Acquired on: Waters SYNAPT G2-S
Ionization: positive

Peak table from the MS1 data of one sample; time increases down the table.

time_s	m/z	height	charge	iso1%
789	191.116	3.3e2	-	-
789	402.356	2.7e2	-	-
792	146.980	1.9e3	-	-
792	162.103	9.8e2	-	-
792	139.914	9.4e2	-	-
792	421.145	9.3e2	-	-
792	229.068	5.3e2	-	-
792	191.128	4.3e2	-	-
792	411.863	4.0e2	-	-
792	167.080	3.7e2	-	-
792	153.114	3.5e2	-	-
792	255.976	3.4e2	-	-
792	187.143	3.2e2	-	-
792	352.102	3.1e2	-	-
792	204.124	3.1e2	-	-
792	509.197	2.9e2	-	-
792	124.076	2.5e2	-	-
796	174.938	2.1e3	-	-
796	582.860	1.7e3	-	-
796	698.767	1.2e3	-	-
796	494.806	1.2e3	-	-
796	122.096	1.2e3	-	-
796	384.844	9.6e2	-	-
796	464.855	9.2e2	-	-
796	426.820	8.7e2	-	-
796	290.074	8.3e2	-	-
796	164.128	8.2e2	-	-
796	724.780	8.1e2	-	-
796	480.833	7.9e2	-	-
796	834.734	7.9e2	-	-
796	206.885	7.8e2	-	-
796	244.923	7.0e2	-	-
796	177.113	6.7e2	-	-
796	178.122	6.3e2	-	-
796	136.087	6.2e2	-	-
796	114.893	6.1e2	-	-
796	249.048	5.9e2	-	-
796	752.780	5.6e2	-	-
796	646.756	5.4e2	-	-
796	403.113	4.7e2	-	-
796	520.814	4.4e2	-	-
796	333.151	4.0e2	-	-
796	683.807	3.8e2	-	-
796	151.086	3.2e2	-	-
796	164.083	2.6e2	-	-
800	682.795	2.1e3	-	-
800	666.819	2.1e3	-	-
800	546.820	2.1e3	-	-
800	718.833	2.0e3	-	-
800	158.096	2.0e3	-	-
800	326.886	2.0e3	-	-
800	650.845	1.9e3	-	-
800	371.161	1.8e3	-	-
800	614.807	1.7e3	-	-
800	834.747	1.6e3	-	-
800	232.896	1.6e3	-	-
800	766.754	1.6e3	-	-
800	264.844	1.5e3	-	-
800	630.781	1.5e3	-	-
800	387.135	1.5e3	-	-
800	112.896	1.5e3	-	-
800	260.897	1.4e3	-	-
800	786.823	1.3e3	-	-
800	452.831	1.3e3	-	-
800	368.871	1.1e3	-	-
800	276.871	1.1e3	-	-
800	124.923	1.1e3	-	-
800	163.098	1.0e3	-	-
800	136.112	9.5e2	-	-
800	566.887	9.1e2	-	-
800	436.855	8.6e2	-	-
800	562.797	8.1e2	-	-
800	234.893	8.1e2	-	-
800	782.729	8.0e2	-	-
800	216.921	7.1e2	-	-
800	751.789	7.0e2	-	-
800	454.828	6.7e2	-	-
800	352.896	6.7e2	-	-
800	702.859	6.5e2	-	-
800	386.840	6.4e2	-	-
800	380.898	6.1e2	-	-
800	634.873	6.1e2	-	-
800	341.265	6.1e2	-	-
800	735.818	6.0e2	-	-
800	412.843	5.9e2	-	-
800	108.081	5.6e2	-	-
800	134.071	5.6e2	-	-
800	175.097	5.4e2	-	-
800	134.096	4.9e2	-	-
800	784.728	4.5e2	-	-
800	548.821	4.2e2	-	-
800	290.846	4.1e2	-	-
800	600.833	4.1e2	-	-
800	532.848	3.9e2	-	-
800	803.809	3.9e2	-	-
800	496.807	3.8e2	-	-
800	800.705	3.8e2	-	-
800	157.084	3.3e2	-	-
800	193.133	3.2e2	-	-
800	172.095	2.9e2	-	-
804	125.071	1.7e3	-	-
804	166.097	1.5e3	-	-
804	120.080	1.5e3	-	-
804	250.865	7.2e2	-	-
804	156.079	4.1e2	-	-
809	102.954	1.4e3	-	-
809	100.510	1.4e3	-	-
809	110.009	1.3e3	-	-
809	133.063	1.2e3	-	-
809	101.964	1.1e3	-	-
809	140.963	9.7e2	-	-
809	135.970	6.4e2	-	-
809	125.972	2.5e2	-	-
812	213.889	1.8e3	-	-
812	181.071	5.4e2	-	-
812	230.867	3.9e2	-	-
812	118.065	3.4e2	-	-
817	105.963	4.4e2	-	-
817	131.974	2.4e2	-	-
820	247.891	1.6e3	1	22
820	116.975	1.6e3	-	-
820	138.961	8.2e2	-	-
820	160.964	7.3e2	-	-
820	102.013	5.4e2	-	-
820	140.971	3.2e2	-	-
824	201.887	1.3e3	-	-
824	392.814	1.2e3	-	-
824	246.861	9.2e2	-	-
824	217.860	7.7e2	-	-
824	219.898	7.7e2	-	-
824	100.932	6.8e2	-	-
824	149.954	5.8e2	-	-
824	127.457	4.9e2	-	-
824	290.857	4.5e2	-	-
824	185.892	4.5e2	-	-
824	202.894	3.9e2	-	-
824	115.939	3.9e2	-	-
824	187.405	3.8e2	-	-
824	142.930	3.7e2	-	-
824	270.886	3.5e2	-	-
824	149.961	3.2e2	-	-
824	321.886	3.1e2	-	-
824	171.419	2.9e2	-	-
824	159.968	2.8e2	-	-
824	104.959	2.8e2	-	-
824	261.908	2.7e2	-	-
824	170.981	2.0e2	-	-
828	145.930	1.7e3	-	-
828	303.883	1.7e3	-	-
828	192.948	1.6e3	-	-
828	101.940	1.4e3	-	-
828	124.956	1.4e3	-	-
828	111.968	1.3e3	-	-
828	135.992	1.2e3	-	-
828	258.886	8.1e2	-	-
828	115.979	7.4e2	-	-
828	186.956	6.6e2	-	-
828	136.462	6.5e2	-	-
828	367.826	6.3e2	-	-
828	139.964	5.3e2	-	-
828	110.961	4.5e2	-	-
828	210.408	4.2e2	-	-
828	173.869	4.1e2	-	-
828	408.785	4.1e2	-	-
828	155.960	4.0e2	-	-
828	116.927	3.9e2	-	-
828	156.965	3.5e2	-	-
828	216.872	2.6e2	-	-
828	217.891	2.3e2	-	-
828	375.853	2.1e2	-	-
828	308.859	1.9e2	-	-
832	167.917	2.1e3	-	-
832	276.883	1.3e3	-	-
832	116.951	1.2e3	-	-
832	411.754	1.1e3	1	34
832	172.862	1.1e3	-	-
832	322.889	8.8e2	-	-
832	218.866	8.8e2	-	-
832	453.784	7.9e2	-	-
832	389.815	7.5e2	1	25
832	150.914	5.9e2	-	-
832	222.959	5.6e2	-	-
832	188.938	5.3e2	-	-
832	133.912	5.3e2	-	-
832	219.930	5.2e2	-	-
832	280.866	4.7e2	-	-
832	255.941	4.4e2	-	-
832	240.391	4.4e2	-	-
832	210.935	4.1e2	-	-
832	149.928	3.9e2	-	-
832	293.853	3.8e2	-	-
832	138.958	3.8e2	-	-
832	220.113	3.7e2	-	-
832	201.864	3.7e2	-	-
832	196.410	3.6e2	-	-
832	124.976	3.6e2	-	-
832	114.067	3.4e2	-	-
832	114.959	3.3e2	-	-
832	183.957	3.1e2	-	-
832	467.811	3.0e2	-	-
832	214.385	2.9e2	-	-
832	412.757	2.8e2	-	-
832	226.392	2.6e2	-	-
832	235.874	2.4e2	-	-
832	135.945	2.4e2	-	-
832	408.853	2.2e2	-	-
832	259.866	1.9e2	-	-
832	114.934	1.9e2	-	-
832	367.891	1.8e2	-	-
836	209.937	1.5e3	-	-
836	234.862	1.1e3	-	-
836	233.877	3.9e2	-	-
836	192.934	3.4e2	-	-
836	285.878	3.4e2	-	-
836	385.834	3.4e2	-	-
836	348.887	3.3e2	-	-
836	409.758	2.8e2	-	-
836	174.877	2.7e2	-	-
836	178.909	2.5e2	-	-
836	168.925	2.5e2	-	-
836	263.904	2.4e2	-	-
836	229.882	2.2e2	-	-
836	193.948	2.2e2	-	-
836	191.983	2.0e2	-	-
836	329.842	1.5e2	-	-
836	225.914	1.1e2	-	-
840	192.922	1.4e3	-	-
840	260.861	6.3e2	-	-
840	173.983	5.8e2	-	-
840	171.150	5.1e2	-	-
840	177.967	4.1e2	-	-
840	325.867	3.4e2	-	-
840	156.994	2.6e2	-	-
840	260.887	2.5e2	-	-
840	379.784	2.3e2	-	-
840	261.919	1.8e2	-	-
845	193.916	9.7e2	-	-
845	173.929	4.1e2	-	-
845	251.903	3.5e2	-	-
845	290.861	2.7e2	-	-
845	220.927	2.3e2	-	-
848	194.928	7.5e2	-	-
848	221.912	3.3e2	-	-
848	210.941	2.8e2	-	-
848	273.895	2.8e2	-	-
848	247.883	2.6e2	-	-
848	238.940	2.5e2	-	-
848	264.933	2.3e2	-	-
848	210.929	2.2e2	-	-
848	160.958	2.1e2	-	-
848	386.833	1.6e2	-	-
848	232.985	1.1e2	-	-
851	411.755	5.1e2	-	-
851	177.901	4.7e2	-	-
851	197.901	4.6e2	-	-
851	266.914	3.4e2	-	-
851	277.887	3.0e2	-	-
851	168.917	2.5e2	-	-
851	445.804	2.0e2	-	-
851	387.822	1.5e2	-	-
851	231.884	1.3e2	-	-
856	313.877	2.8e2	-	-
856	246.893	2.8e2	-	-
856	165.923	2.4e2	-	-
856	284.902	1.5e2	-	-
856	134.962	1.3e2	-	-
856	543.689	1.3e2	-	-
856	160.096	1.2e2	-	-
859	182.059	6.9e2	-	-
859	375.848	2.4e2	-	-
859	248.906	2.3e2	-	-
859	182.933	2.1e2	-	-
859	295.871	2.1e2	-	-
859	248.958	1.8e2	-	-
859	394.851	1.8e2	-	-
859	211.939	1.5e2	-	-
864	270.897	2.0e2	-	-
867	310.938	1.6e2	-	-
872	234.865	3.4e2	-	-
872	220.109	3.0e2	-	-
875	168.921	3.0e2	-	-
879	143.972	1.0e2	-	-
887	309.179	3.7e2	-	-
